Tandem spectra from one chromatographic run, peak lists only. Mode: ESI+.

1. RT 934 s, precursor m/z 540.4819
523.4360	4
523.4124	5
522.4880	3
513.0004	3
384.2448	3
381.0627	3
359.1063	4
356.0728	4
355.1318	2
328.2062	24
327.2571	4
327.2253	7
327.1996	100
299.0977	3
283.1803	4
266.2998	3
239.1504	3
227.1787	2
225.0403	3
215.1189	3
205.1581	2
185.1106	3
177.1117	13
150.1091	3
141.1286	3
133.0855	6
123.0866	3
89.0529	3

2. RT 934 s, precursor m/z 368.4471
368.4502	100
365.9005	18
355.0705	43
335.2670	17
325.2715	18
320.1675	18
316.9271	17
312.1516	19
303.0128	16
292.3010	19
285.0135	34
284.9998	37
268.9803	48
256.7787	16
243.0225	18
227.1268	49
224.1685	18
203.1469	35
203.1283	22
200.9850	17
199.1575	19
189.1459	16
189.0154	20
167.0657	18
133.0883	16
106.0856	16
101.0601	18
91.0532	27

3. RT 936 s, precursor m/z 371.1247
369.4352	47
369.4313	69
369.4254	44
369.3571	14
369.3168	21
369.2895	45
369.2059	32
368.4257	65
355.0702	100
353.2690	19
309.1234	12
303.0220	50
301.1371	13
299.0633	17
287.0439	26
285.9991	34
285.0092	88
270.9565	13
269.9793	18
268.9984	15
268.9807	39
266.9987	16
246.0363	14
228.1313	19
169.0310	20
165.0909	12
149.0493	19
95.0847	11

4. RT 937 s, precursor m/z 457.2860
423.1249	100
415.0981	26
414.0778	15
403.2868	17
363.0697	18
361.1372	15
353.0232	19
345.1250	54
327.8747	14
319.1056	15
316.9626	15
315.2587	15
302.9596	15
295.1765	15
253.1577	18
233.0327	14
216.8265	17
205.0660	16
180.0738	15
158.0455	15
157.0886	16
156.9524	14
126.0991	15
120.0804	15
117.9595	17
105.0648	15
91.0544	28
83.0875	16

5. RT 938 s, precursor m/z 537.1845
523.4390	48
523.4174	100
503.1127	36
480.2340	39
479.2349	67
475.1389	20
447.9535	20
401.1010	20
399.0984	20
392.7444	23
385.1155	21
371.1006	41
369.0434	22
327.2054	56
327.0549	40
301.0494	22
300.0709	58
299.0566	55
285.2824	20
283.1841	22
275.8416	23
230.0488	20
225.0435	29
219.8961	19
213.2125	20
184.8941	20
167.0546	34
140.9159	22

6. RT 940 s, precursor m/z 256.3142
254.2193	27
254.1436	63
242.2237	23
241.1528	19
240.0961	42
238.1195	26
219.1386	22
208.0383	17
204.9805	30
198.1304	28
182.0843	21
181.1230	28
178.0765	21
173.1490	26
171.1025	19
171.0624	20
170.0728	29
164.1109	22
158.9725	16
152.0622	41
151.0747	22
144.1765	100
137.0109	33
123.1172	23
121.0638	27
114.0519	35
89.0645	31

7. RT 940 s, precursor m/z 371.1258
369.4507	11
369.4273	25
369.3982	9
369.3278	7
369.3224	13
369.2973	100
368.4257	45
337.3248	6
332.2188	6
328.0799	6
315.1120	6
303.0981	6
291.2342	6
288.2220	7
264.0164	6
241.0601	7
227.1395	6
209.1183	11
205.0506	6
204.9673	6
191.1258	8
171.0885	7
167.0696	7
165.9831	6
129.0550	13
121.9666	6
113.0634	6
109.0642	7

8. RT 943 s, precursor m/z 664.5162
644.4631	26
586.4071	34
509.8396	23
493.3302	34
453.2958	37
417.2391	50
400.7791	25
371.9398	22
371.8011	23
365.2523	27
331.2491	30
313.7276	22
284.7039	66
279.1797	34
234.1886	20
234.1770	32
233.1834	89
233.1712	100
221.1409	45
203.1297	29
175.1348	29
164.9375	22
157.1227	25
118.0952	34
117.0902	63
99.0770	36
87.0523	30
79.0657	22

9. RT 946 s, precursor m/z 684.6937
667.6416	67
666.6491	79
666.6082	31
648.6276	38
531.4051	27
531.3922	27
491.3746	43
431.0836	29
429.0871	82
361.0394	23
360.0258	38
359.0246	97
355.0791	28
355.0625	26
338.2777	25
337.2730	93
328.3244	30
310.3107	49
300.2832	73
299.0639	44
285.0092	42
282.3117	23
282.2775	96
269.1758	24
264.2712	87
239.0955	31
229.1441	100
167.0568	25

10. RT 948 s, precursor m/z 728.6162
712.5594	9
711.5613	38
710.6480	4
710.6192	6
710.5581	75
550.5153	6
549.5054	25
548.5479	7
548.5007	46
532.5133	4
531.5024	13
530.4937	21
368.3149	6
338.3095	3
295.2851	3
294.2834	10
278.2810	4
277.2730	19
276.3197	3
276.2949	13
276.2686	100
272.2585	19
259.2422	13
254.2465	4
247.2426	4
147.1166	7
108.0794	4
95.0858	3

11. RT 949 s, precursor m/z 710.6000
612.3675	21
586.4225	19
531.5276	24
530.4866	21
523.4689	21
439.1808	22
397.2930	19
379.1724	21
378.1953	22
376.9281	20
375.0784	27
371.2257	20
342.3111	19
333.9202	21
317.1752	21
312.0920	21
310.3097	21
299.7547	21
283.3027	19
276.3045	20
276.2674	100
272.2557	19
259.2450	19
224.0630	24
205.0616	20
184.0736	22
157.1193	23
144.9993	23

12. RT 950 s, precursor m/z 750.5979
750.6060	100
744.0209	33
712.0405	29
612.3634	64
575.4963	52
575.3137	28
525.8883	32
496.3322	29
438.0042	32
418.2719	30
367.2881	49
358.2745	33
350.9496	38
343.2521	56
320.2683	42
313.2668	28
308.1293	30
256.1879	29
255.9674	29
239.2382	28
233.1795	69
209.1659	29
199.1294	33
190.9248	29
175.1368	31
165.1617	27
117.0849	28
87.0462	54

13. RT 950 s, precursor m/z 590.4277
576.5468	3
575.3773	4
574.3880	3
573.3885	10
573.3736	14
572.3760	22
571.5673	3
428.3357	31
411.3975	3
411.3253	28
410.3544	19
410.3251	100
410.2629	3
392.3134	10
380.3163	5
374.3111	3
203.0891	3
157.1052	5
156.1013	14
139.0934	5
138.0919	40
133.0849	4
126.0912	11
120.0823	4
98.0971	5
94.0704	6
94.0629	6
82.0659	5

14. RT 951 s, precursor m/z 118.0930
86.0934	100

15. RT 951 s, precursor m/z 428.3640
426.3677	51
410.3248	52
393.3318	25
389.2785	22
389.0218	20
386.1617	22
385.1906	20
379.0770	22
374.3203	21
373.3968	19
369.1397	29
362.0454	19
359.1118	100
359.0995	90
349.2854	20
344.1489	19
341.2046	21
291.0382	19
277.2137	20
274.9372	19
271.1581	20
265.1668	22
215.1414	22
186.0365	22
158.1494	20
157.0981	18
121.1042	22
109.1010	20

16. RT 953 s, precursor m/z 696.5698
696.5740	5
680.5021	3
679.5088	5
679.4926	5
343.1263	2
311.2853	6
310.2814	25
309.2788	100
177.1156	3
89.0621	6

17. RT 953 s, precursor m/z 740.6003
740.5895	4
739.0353	2
723.5430	2
600.4945	2
599.4976	4
504.1129	2
341.0576	2
313.7292	4
311.2758	3
310.3225	3
310.2819	36
309.3196	4
309.2787	100
299.0595	3
292.2688	3
290.7224	2
270.7070	2
263.2369	2
133.0856	7
87.0455	5

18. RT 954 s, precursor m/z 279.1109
277.2369	7
264.2329	4
262.1418	4
248.9117	4
235.0656	5
220.0530	12
219.0865	8
219.0563	94
202.0534	7
201.0439	18
190.0522	5
183.0361	12
174.0500	7
173.0506	27
171.0355	12
170.0289	4
154.0964	5
154.0793	12
153.0701	4
150.1710	4
150.0265	12
149.1335	5
149.0225	100
139.9146	4
133.0204	6
128.0647	5
121.0351	7
108.0441	6

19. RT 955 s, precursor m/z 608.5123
592.4465	7
591.4493	17
577.1298	2
418.9933	5
356.0790	3
355.0683	11
311.2874	5
310.2851	22
309.3388	3
309.3126	7
309.2792	100
299.0633	4
285.0128	5
239.0954	2
177.1106	2
167.0539	5

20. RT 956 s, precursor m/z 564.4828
548.4232	4
547.4255	15
312.3367	2
311.3101	3
310.3136	2
310.2816	15
309.3182	6
309.2790	100
237.1137	5
209.1147	3
199.1304	2

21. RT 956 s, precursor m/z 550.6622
548.6153	17
531.3367	12
508.5594	15
416.1176	13
415.2530	16
399.1031	19
386.1797	12
385.0899	20
385.0675	11
383.1054	11
371.0917	19
343.1245	21
333.1401	12
325.1445	11
323.1494	32
306.1430	16
305.1376	49
301.1132	13
299.3517	16
298.3649	29
298.3458	100
255.1570	18
247.1734	12
222.9851	11
222.8571	14
193.0331	12
193.0122	51
140.0686	12

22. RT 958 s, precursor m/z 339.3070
339.3098	97
337.1252	67
336.9144	85
321.3107	59
296.3217	67
282.1469	74
254.1875	56
238.1668	90
215.2133	64
212.9801	54
206.9159	69
203.0585	100
193.1118	59
189.1648	67
184.0374	79
172.1433	56
172.1232	54
159.1173	77
157.0828	69
153.0757	67
145.1007	79
139.1100	54
125.0064	64
117.0186	72
111.9900	62
99.0846	69
89.0601	74
83.0861	56

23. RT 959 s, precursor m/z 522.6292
522.6351	91
519.7000	19
496.8191	22
495.8387	67
479.4173	40
479.4039	41
479.3932	48
477.8322	21
439.8432	23
437.8438	30
421.1384	20
420.8243	19
399.7881	66
389.8076	26
352.2298	19
328.0327	20
319.8252	18
310.2808	72
309.2891	33
309.2711	40
298.3420	37
270.3115	100
190.9027	26
185.9495	25
164.9533	19
140.0704	21
109.1015	26
85.1062	19

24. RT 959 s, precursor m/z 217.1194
208.1089	29
181.1559	56
171.8823	20
163.1533	53
160.1142	98
157.0249	100
145.0823	64
133.9906	35
131.0038	22
128.1080	40
121.0992	42
115.0629	22
100.0730	25
92.9001	49
88.9504	25

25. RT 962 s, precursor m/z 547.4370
530.3773	5
509.5511	5
395.2725	4
385.1826	4
385.1692	6
381.0590	6
346.1645	13
337.1575	5
324.1599	4
323.1483	40
306.1450	14
306.1265	4
305.1832	3
305.1651	8
305.1386	89
298.3510	7
227.1187	3
211.0965	3
211.0231	33
195.0119	3
194.0201	5
193.0130	100
192.1833	3
165.0909	3
157.1288	3
133.1025	3
127.0705	3
113.1324	4

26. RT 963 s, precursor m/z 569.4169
553.4385	86
551.4562	62
550.5609	71
537.2595	67
535.4626	39
508.5304	61
469.3372	43
425.3164	70
403.2776	41
388.9493	39
371.2330	66
371.2269	100
371.2217	57
343.1330	37
339.3183	38
313.2370	37
298.0265	37
294.2541	38
287.1989	39
281.8267	54
269.2406	38
247.2408	38
228.1327	42
211.1321	45
178.1112	54
171.0544	37
159.9894	43
87.0470	71

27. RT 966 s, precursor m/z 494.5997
492.1326	17
479.3961	12
449.0914	13
421.2640	13
399.7820	17
365.3297	11
357.1552	20
342.0633	18
341.0717	21
327.1184	13
325.1611	11
299.0607	11
298.3467	51
287.8063	11
284.1897	11
283.1771	46
283.1624	22
270.3164	100
269.3084	13
268.2995	12
252.1658	12
251.0457	19
224.8704	13
218.8690	17
199.1380	12
197.1921	11
196.9235	11
153.0549	13

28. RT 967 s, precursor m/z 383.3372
367.0786	27
366.3018	32
343.1396	28
343.1216	42
343.0989	25
338.3325	100
326.8969	28
324.3418	36
324.3197	26
308.8041	40
298.1057	32
278.0733	27
273.0444	31
271.1152	29
249.2620	40
239.1458	30
195.0718	27
194.2004	28
178.1173	35
176.0639	30
175.0882	33
145.9622	43
135.1199	34
117.0882	25
115.0727	24
111.1153	24
107.0718	25
100.0837	26

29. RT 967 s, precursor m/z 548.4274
529.3882	5
494.3346	3
385.0885	4
381.0475	5
365.1920	4
347.1731	3
346.1668	4
346.1566	4
324.1492	10
323.1804	6
323.1456	39
306.1401	24
305.1638	15
305.1391	100
298.3518	9
296.3362	3
279.1780	3
247.2432	2
233.1753	3
211.0254	18
203.1296	6
194.0170	8
193.0397	10
193.0127	72
175.1347	8
157.1236	3
113.1334	3
87.0443	10

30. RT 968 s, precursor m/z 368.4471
361.9289	62
329.2343	51
329.1732	51
322.2032	51
317.8817	62
305.1457	56
295.0582	58
293.2597	58
289.1870	64
281.9001	67
278.0835	73
254.1924	53
253.2512	62
231.0506	96
218.1087	64
217.1083	64
213.1633	53
203.8883	56
203.0454	76
199.1358	69
198.1445	76
182.0988	58
165.1263	60
165.1126	69
165.0909	64
140.0631	62
121.0612	100
86.0636	58

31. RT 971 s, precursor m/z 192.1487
174.1193	14
170.0069	16
168.9467	10
165.0182	13
161.0989	13
160.0514	15
158.0994	20
153.0890	13
145.9040	11
135.0569	29
135.0448	99
134.0898	12
134.0679	47
133.0866	10
133.0640	100
129.0679	10
119.0744	12
108.9052	20
107.0486	79
105.9800	15
105.0805	10
105.0679	67
103.0545	56
102.0490	16
95.0504	14
90.9043	12
89.0385	10
81.0352	11

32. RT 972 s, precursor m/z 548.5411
530.4955	9
511.4099	6
381.0646	6
379.2740	6
368.3056	6
365.1922	6
323.1493	44
306.1425	16
306.1276	8
305.1399	100
298.3431	23
291.2169	9
279.1827	8
277.2724	5
276.2658	23
272.2565	10
261.1682	8
259.2397	7
259.2299	7
233.1744	6
211.0242	21
203.1291	10
194.0211	10
193.1565	5
193.0135	85
175.1298	5
157.1225	8
117.0907	6

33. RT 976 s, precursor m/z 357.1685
357.1721	59
355.2472	93
355.1837	81
341.0546	75
339.3409	47
339.3014	43
336.0467	40
327.0527	100
301.0734	41
292.0838	41
274.1407	44
264.1707	40
202.8600	44
196.0501	43
195.1231	41
195.0451	56
164.1540	53
163.1533	43
154.0888	43
149.0438	43
144.0809	40
133.0919	49
120.9611	49
107.0528	43
104.0816	71
101.0555	47
95.0847	44
93.0580	38

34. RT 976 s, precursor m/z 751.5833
744.0627	21
569.4045	23
556.1873	19
510.3133	18
453.3041	25
438.7991	24
438.7831	22
424.9861	20
410.3047	21
400.8036	19
389.1637	18
386.8900	18
376.2538	20
314.3081	22
302.7145	18
291.2185	18
287.2171	24
285.2100	18
258.1616	18
256.1879	21
233.1746	55
205.1186	19
175.1326	100
148.9578	19
140.0711	34
117.0903	87
115.0740	48
87.0591	18

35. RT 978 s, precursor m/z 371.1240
369.4276	78
369.2968	31
369.1594	30
368.4330	59
368.4167	100
355.2414	15
352.8708	18
348.7935	30
347.9135	19
336.3274	17
336.2263	17
327.2486	19
310.1344	18
303.0155	15
285.0161	23
283.2975	17
283.0270	23
268.2644	46
262.9182	15
229.0283	17
228.1280	18
227.1273	40
227.0172	22
213.0493	17
177.1747	22
158.9629	15
150.0285	17
97.0985	19

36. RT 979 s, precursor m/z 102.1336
100.0737	100
99.1349	23
99.0694	23
96.1295	19
82.0415	28
70.9327	21

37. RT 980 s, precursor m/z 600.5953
600.6017	17
583.5477	25
582.5471	100
564.5428	12
543.3020	11
416.2394	12
415.2551	23
353.2245	11
301.2806	11
300.2869	24
299.1851	10
297.2447	16
284.2826	18
283.2821	54
282.2813	45
270.7146	10
270.2760	18
265.9477	11
265.2715	16
264.2702	10
264.2570	12
252.0856	11
240.2728	11
215.0763	10
199.1337	10
191.1787	11
177.1116	18
80.0543	11

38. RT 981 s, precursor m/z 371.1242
369.4257	94
369.3640	24
369.2863	48
368.4289	100
368.3702	27
355.0741	37
342.1016	23
337.1196	24
311.2947	22
311.1300	36
307.2512	22
301.2088	36
300.0357	24
296.0898	26
286.0042	23
285.0062	58
283.2614	23
268.2719	23
261.8866	24
246.9640	22
225.0495	22
171.0164	24
165.0929	28
156.1709	24
138.9169	24
128.0647	22
107.0876	31
91.0547	28

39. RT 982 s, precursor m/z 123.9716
122.1205	26
122.0954	100
121.9667	62
121.0857	14
97.0608	9
95.0608	17
91.9758	9
82.9397	12
82.0623	23
81.0393	27
79.0534	22

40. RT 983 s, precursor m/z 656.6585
656.6654	8
655.1469	10
639.6558	9
639.6082	26
638.6093	79
620.5850	13
589.4923	9
386.2128	8
337.2742	13
320.8554	11
300.3248	8
300.2924	36
292.3021	12
283.2759	15
282.3068	16
282.2845	100
270.2726	12
266.3198	10
265.2735	20
264.2717	43
261.1662	9
257.2416	13
252.2679	9
225.1367	9
192.1855	10
170.1906	10
89.0572	8
81.0738	8

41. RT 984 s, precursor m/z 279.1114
260.1775	3
220.0641	5
219.0743	5
219.0575	34
213.1476	3
201.0674	3
201.0484	14
194.1684	3
183.0348	4
177.9784	2
174.0547	2
173.0476	11
171.1125	3
171.0417	6
171.0294	5
167.0350	5
154.0755	3
153.0795	3
152.0605	5
150.0261	13
149.0492	4
149.0237	100
141.0741	3
122.0325	2
121.0278	16
113.0162	2
95.0063	6
81.0338	3

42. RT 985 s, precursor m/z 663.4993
607.3925	49
551.3337	60
526.3448	24
516.9084	27
496.2630	77
495.3142	48
495.2690	100
479.2084	26
474.0616	27
453.2971	34
444.8581	24
439.2963	27
439.2043	75
383.1547	40
383.1390	73
357.1945	24
325.1197	25
293.7108	31
284.6854	28
273.1734	36
261.1859	25
233.1075	25
190.1155	26
175.1353	44
117.0915	27
115.0760	39
93.0743	23
89.0688	25

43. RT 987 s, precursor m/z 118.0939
103.0535	22
102.9401	26
92.9916	12
91.0649	21
86.9021	8
86.1062	26
86.0976	100

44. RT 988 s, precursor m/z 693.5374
678.5912	27
675.5146	29
623.5494	28
623.5312	25
584.3923	55
528.3626	22
470.3400	22
453.2925	21
435.2884	24
412.2962	25
383.1413	20
371.1739	24
322.8960	24
313.7818	20
313.7243	43
284.7264	62
284.7050	100
279.7453	21
279.1823	27
261.1697	30
258.1931	21
217.1772	34
192.1561	33
184.0754	23
175.1391	69
117.0944	52
101.0960	23
87.0444	94

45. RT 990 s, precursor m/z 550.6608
548.6172	16
548.4918	19
509.5285	12
504.3619	14
429.2571	11
414.2647	14
400.0653	13
399.1098	24
399.0922	19
384.0721	19
349.0880	12
335.1716	21
324.1443	19
305.1374	27
299.3642	18
299.3519	24
298.3438	100
277.2697	11
276.9665	12
276.1951	12
261.2082	11
239.0369	11
233.1736	18
212.0294	14
204.1660	18
193.0289	13
155.0366	12
90.0742	11

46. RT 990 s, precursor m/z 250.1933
248.0213	6
246.9207	6
245.7314	6
241.9887	65
223.9778	30
223.1405	12
206.0053	6
196.9699	100
191.1025	10
183.0150	9
179.0993	16
172.1353	16
157.0655	14
155.0938	21
144.1085	17
121.9750	13
121.9632	6
115.1565	6
114.9611	6
113.0357	19
107.0575	15
93.9432	7

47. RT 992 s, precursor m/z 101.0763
98.9810	100
88.4343	62
83.9732	46
75.1290	96
72.2630	58

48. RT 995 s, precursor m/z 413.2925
413.2970	68
411.3569	7
411.3292	31
379.3960	6
303.2287	6
302.1411	23
301.2583	7
301.1423	100
301.1090	9
285.1531	6
271.1631	6
271.1478	13
257.2696	7
255.2307	6
202.0215	7
196.0437	6
191.0496	6
190.9025	9
189.0220	23
189.0129	10
178.9232	6
171.0199	6
165.0885	11
163.1103	8
144.9311	7
123.1172	6
110.1042	6
105.0083	6

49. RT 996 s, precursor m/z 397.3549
397.3591	100
395.3224	20
395.3042	20
395.1983	15
361.1692	11
358.1574	15
357.1539	30
357.1395	33
355.1490	12
351.2823	12
339.2929	12
325.1142	11
318.1902	13
310.1452	11
303.1847	28
300.2133	12
299.1533	11
256.0972	11
227.0818	11
204.0632	11
196.1208	14
195.1185	22
173.1369	12
161.1203	15
157.0617	11
151.0258	11
133.0856	27
109.0978	14

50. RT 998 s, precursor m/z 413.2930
411.2324	5
379.1038	4
373.1286	7
371.1638	6
357.1374	6
342.1638	4
338.0336	4
304.2345	4
303.1461	8
302.1465	27
301.1906	9
301.1676	13
301.1400	100
271.1492	15
190.0311	4
189.0427	4
189.0197	14
183.0979	4
179.0440	4
173.0926	3
173.0468	5
172.0088	4
171.0097	8
164.1521	4
147.1065	4
141.9153	4
135.0007	4
113.0976	4

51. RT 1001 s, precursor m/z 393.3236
241.2528	6
183.2123	9
168.0374	3
167.0331	20
151.0311	2
150.0272	13
149.0235	100
141.1652	3
127.1465	3
121.0266	2
117.0921	6
113.1323	5
